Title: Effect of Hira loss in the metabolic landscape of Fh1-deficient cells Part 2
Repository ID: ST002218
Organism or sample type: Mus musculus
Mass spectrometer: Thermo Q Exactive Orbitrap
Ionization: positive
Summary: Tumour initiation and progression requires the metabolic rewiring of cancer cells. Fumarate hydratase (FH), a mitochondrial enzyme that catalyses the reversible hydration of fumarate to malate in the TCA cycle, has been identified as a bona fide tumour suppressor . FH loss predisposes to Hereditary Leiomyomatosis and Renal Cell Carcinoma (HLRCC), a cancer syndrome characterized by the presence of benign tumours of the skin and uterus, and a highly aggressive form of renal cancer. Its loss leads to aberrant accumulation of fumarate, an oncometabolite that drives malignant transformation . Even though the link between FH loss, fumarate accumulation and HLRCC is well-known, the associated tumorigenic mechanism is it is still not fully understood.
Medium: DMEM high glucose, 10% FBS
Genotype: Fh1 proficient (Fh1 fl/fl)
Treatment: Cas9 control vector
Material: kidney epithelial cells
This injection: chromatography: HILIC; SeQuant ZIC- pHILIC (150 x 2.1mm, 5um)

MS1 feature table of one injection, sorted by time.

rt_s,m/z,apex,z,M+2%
481,548.065,1.2e5,-,-
483,181.037,2.0e5,-,-
483,212.124,1.7e5,-,-
483,178.123,1.1e5,-,-
484,418.553,2.5e5,-,-
484,553.557,1.3e5,1,-
484,122.096,1.1e5,-,-
485,553.058,9.9e5,-,-
485,79.007,3.3e5,-,-
485,874.072,2.0e5,1,86
485,720.055,2.0e5,-,-
485,397.044,1.7e5,-,-
485,498.057,1.5e5,-,-
485,601.068,1.4e5,-,-
485,526.557,1.3e5,-,-
486,445.054,2.9e5,-,-
486,664.057,2.8e5,-,-
486,447.051,2.7e5,-,-
486,449.048,1.3e5,-,-
486,337.051,1.2e5,-,-
488,605.063,9.9e5,1,105
488,550.063,7.0e5,-,-
488,551.061,6.9e5,-,-
488,177.043,6.3e5,-,-
488,287.043,6.0e5,-,-
488,662.060,5.5e5,-,-
488,389.056,3.9e5,-,-
488,79.228,3.3e5,-,-
488,79.449,2.4e5,-,-
488,500.053,2.0e5,-,-
488,473.553,1.8e5,-,-
488,378.133,1.7e5,-,-
488,712.566,1.4e5,1,99
488,549.064,1.4e5,-,-
488,654.071,1.3e5,-,-
488,79.671,1.2e5,-,-
488,78.784,1.1e5,-,-
488,366.549,1.1e5,-,-
489,503.051,1.2e6,-,-
489,716.060,1.1e6,-,-
489,554.057,1.1e6,1,42
489,285.046,1.1e6,-,-
489,391.053,9.6e5,-,-
489,393.050,9.6e5,-,-
489,442.059,9.5e5,-,-
489,342.044,8.6e5,-,-
489,495.063,7.7e5,-,-
489,450.048,7.5e5,-,-
489,179.040,7.0e5,-,-
489,658.066,6.8e5,1,102
489,609.057,6.3e5,-,-
489,603.066,5.5e5,1,-
489,395.047,5.2e5,-,-
489,79.229,4.5e5,-,-
489,656.069,4.1e5,-,-
489,79.451,3.3e5,-,-
489,611.054,2.5e5,-,-
489,723.051,2.4e5,-,-
489,419.552,2.4e5,-,-
489,289.041,2.3e5,-,-
489,344.042,2.0e5,-,-
489,872.076,2.0e5,-,-
489,472.555,1.8e5,-,-
489,79.673,1.8e5,-,-
489,339.048,1.8e5,-,-
489,471.556,1.7e5,-,-
489,452.045,1.7e5,-,-
489,78.785,1.6e5,-,-
489,552.559,1.4e5,-,-
489,420.550,1.3e5,-,-
489,364.551,1.3e5,-,-
490,721.054,9.6e5,-,-
490,283.049,7.0e5,-,-
490,79.006,2.3e5,-,-
490,873.074,2.0e5,-,-
490,365.550,1.9e5,-,-
490,417.555,1.8e5,-,-
490,708.073,1.7e5,-,-
490,392.051,1.4e5,-,-
490,666.054,1.3e5,-,-
490,232.043,1.3e5,-,-
490,502.051,1.3e5,-,-
490,341.045,1.1e5,-,-
490,474.551,1.1e5,-,-
491,199.107,1.3e5,-,-
493,165.076,1.2e6,1,-
493,147.065,8.7e5,-,-
493,111.044,4.8e5,-,-
493,88.076,2.6e5,-,-
493,188.092,2.3e5,-,-
493,144.065,1.7e5,-,-
493,99.044,1.2e5,-,-
494,200.113,5.4e5,-,-
494,373.151,4.1e5,-,-
494,212.075,1.9e5,-,-
494,222.097,1.3e5,-,-
494,206.102,1.2e5,-,-
494,87.044,1.1e5,-,-
495,136.076,9.8e5,-,-
495,166.053,8.5e5,-,-
